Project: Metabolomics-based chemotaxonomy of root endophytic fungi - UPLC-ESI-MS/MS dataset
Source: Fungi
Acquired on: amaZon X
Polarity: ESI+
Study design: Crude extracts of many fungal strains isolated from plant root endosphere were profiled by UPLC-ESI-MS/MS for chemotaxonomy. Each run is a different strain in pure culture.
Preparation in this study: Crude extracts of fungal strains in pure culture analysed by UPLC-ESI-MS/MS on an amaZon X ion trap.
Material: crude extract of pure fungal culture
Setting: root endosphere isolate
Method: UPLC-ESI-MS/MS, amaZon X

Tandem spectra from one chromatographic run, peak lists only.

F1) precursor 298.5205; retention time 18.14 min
134.1779 32
151.0910 49
171.0069 24
181.1155 19
184.9738 53
195.1155 25
201.0533 22
237.1780 35
239.0746 23
255.0844 20
255.8241 64
260.9493 52
261.1919 49
261.7719 25
279.2220 47
280.0488 100
281.1611 30
287.2408 30

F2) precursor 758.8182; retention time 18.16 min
346.9283 44
419.3047 38
429.0043 47
505.6796 46
575.4814 47
585.5282 100
664.2168 87
673.3158 45
719.9470 43
720.4266 46
736.1282 57
738.5453 81
739.3136 62
739.6431 86
740.2964 45
740.5997 72
746.7197 51
756.7094 43

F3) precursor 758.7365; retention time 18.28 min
266.9651 30
502.3208 41
508.6544 27
560.2354 26
563.3428 25
573.3237 60
576.4365 26
588.8352 57
678.8053 27
711.1462 66
712.2340 38
733.8967 29
738.3972 100
738.9047 37
739.4406 48
739.8887 26
740.3991 46
751.4672 25

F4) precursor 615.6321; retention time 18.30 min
353.1694 23
359.3351 20
391.4234 20
402.2128 21
415.1916 31
503.3996 26
523.3944 32
531.3051 26
534.3501 35
541.0682 26
545.3030 24
557.3665 29
573.4483 33
596.4724 36
597.2961 88
597.4664 36
598.3889 100
608.9309 28

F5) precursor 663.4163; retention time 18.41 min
405.1721 3
495.2352 13
496.2301 13
543.3520 100
544.3778 31
545.3489 4
549.2615 8
551.2812 60
552.2727 17
553.0465 3
583.2104 6
597.1647 5
607.3011 54
608.3271 24
615.8981 4
644.0805 3
647.4620 4
660.7050 4

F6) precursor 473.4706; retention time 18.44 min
125.9907 51
336.9802 88
374.0859 33
417.0943 43
430.3282 75
431.3723 38
435.0855 51
439.2067 37
444.0850 80
445.0795 42
452.5235 53
453.4362 38
453.9739 34
455.6777 33
457.2277 100
459.3243 41
466.7444 35
471.0984 51

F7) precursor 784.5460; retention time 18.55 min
379.8656 33
563.2561 36
684.4505 48
685.5320 69
701.1649 35
732.8970 36
736.2036 33
736.6394 34
737.7910 100
738.6257 73
743.3373 41
747.3242 63
752.8082 33
754.8926 43
759.6940 59
764.3534 31
767.5372 30
770.8107 41

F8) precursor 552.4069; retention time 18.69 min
359.8526 13
361.8648 100
453.1823 16
474.3262 13
490.6949 14
491.1772 26
491.8910 30
492.2412 15
492.7338 17
493.2700 33
493.5206 17
494.0255 28
508.0481 19
522.6010 20
523.2514 23
523.6831 29
524.2866 13
533.9617 20

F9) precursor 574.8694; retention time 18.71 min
455.3024 100
456.2873 11
495.2759 11
496.2438 9
513.6895 40
514.6022 34
515.6033 11
516.0798 11
527.7549 64
528.6541 9
532.1219 10
532.7465 11
533.8237 10
537.0065 10
539.3628 9
555.1553 12
556.0590 16
564.1539 13

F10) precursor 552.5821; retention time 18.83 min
361.8662 100
362.8746 12
462.7929 12
464.0700 13
473.2693 13
491.1452 12
491.4620 12
492.0056 15
492.2638 17
492.9577 26
493.4611 14
493.8643 18
495.2037 22
499.2094 14
503.2265 13
522.8630 20
523.3452 23
523.7031 25

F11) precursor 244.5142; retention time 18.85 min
119.9592 18
130.9584 7
171.0107 36
172.9860 93
184.0221 7
186.1655 100
187.1815 23
199.1783 10
201.8740 14
203.0542 16
215.0401 35
219.9189 13
225.1636 16
226.1244 6
227.9903 13
229.0216 15
230.0220 9
241.7719 19

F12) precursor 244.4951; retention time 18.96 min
120.0522 6
124.9902 8
136.0215 5
141.9592 5
144.0215 10
156.9311 23
172.9998 83
183.9592 13
186.1898 100
196.9010 6
201.9427 14
215.1400 18
218.9281 10
219.9102 8
225.1223 19
226.8081 23
229.0269 7
242.9281 7

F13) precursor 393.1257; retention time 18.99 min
149.0114 39
250.0058 13
266.1483 16
267.0617 38
268.1188 100
269.0760 17
279.0473 27
281.1237 17
320.1003 14
331.0522 13
334.1329 19
335.0210 17
335.2028 36
352.1772 22
371.7305 14
373.1623 17
375.1505 25
376.2455 20

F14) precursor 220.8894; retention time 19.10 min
109.0524 23
111.0989 38
121.9589 25
137.0554 100
149.1150 25
172.8655 43
176.9594 29
177.9551 4
192.8392 57
193.0222 29
193.1774 20
197.8344 28
200.0528 6
202.8607 6

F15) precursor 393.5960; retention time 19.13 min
173.1020 21
179.8039 23
185.2020 23
211.0217 22
229.1154 18
237.1726 21
238.9593 18
249.0902 24
267.0439 25
268.1609 100
269.0985 52
325.2239 31
349.1417 14
359.2094 19
360.8047 20
367.2417 19
371.1746 19
375.1994 17

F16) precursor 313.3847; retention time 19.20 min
111.1062 100
137.0554 54
149.1466 27
169.0533 21
173.1463 37
212.0530 80
223.0848 43
237.0844 56
239.1781 36
253.1156 23
257.1919 52
283.7093 23
293.7421 24
294.8370 22
295.1011 22
308.3352 38
310.0530 26
310.2984 27

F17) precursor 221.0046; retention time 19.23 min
110.9360 23
122.0577 100
124.0841 20
136.9277 11
137.1213 13
147.9589 14
164.9901 25
186.9572 6
190.8654 26
191.1132 23
199.0166 3
200.0686 29
200.8610 3
201.8957 6
203.1486 15
203.9456 10
209.9138 36

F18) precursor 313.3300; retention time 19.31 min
110.0844 30
123.1470 22
149.1093 38
173.1155 43
218.0533 26
220.1197 44
227.1471 21
231.0755 31
239.1122 100
243.0534 25
257.3029 61
259.0219 27
284.7207 44
292.7719 33
294.1042 98
295.9363 34
296.3566 44
308.9106 36

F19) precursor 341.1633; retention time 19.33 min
109.1419 28
173.0529 23
175.1157 29
191.0951 29
199.2404 30
247.1496 32
253.9838 43
265.2557 24
267.2159 100
267.8660 26
279.9673 33
281.0991 67
293.8030 23
294.0610 28
294.9634 40
321.3087 44
322.1911 46
323.2256 22
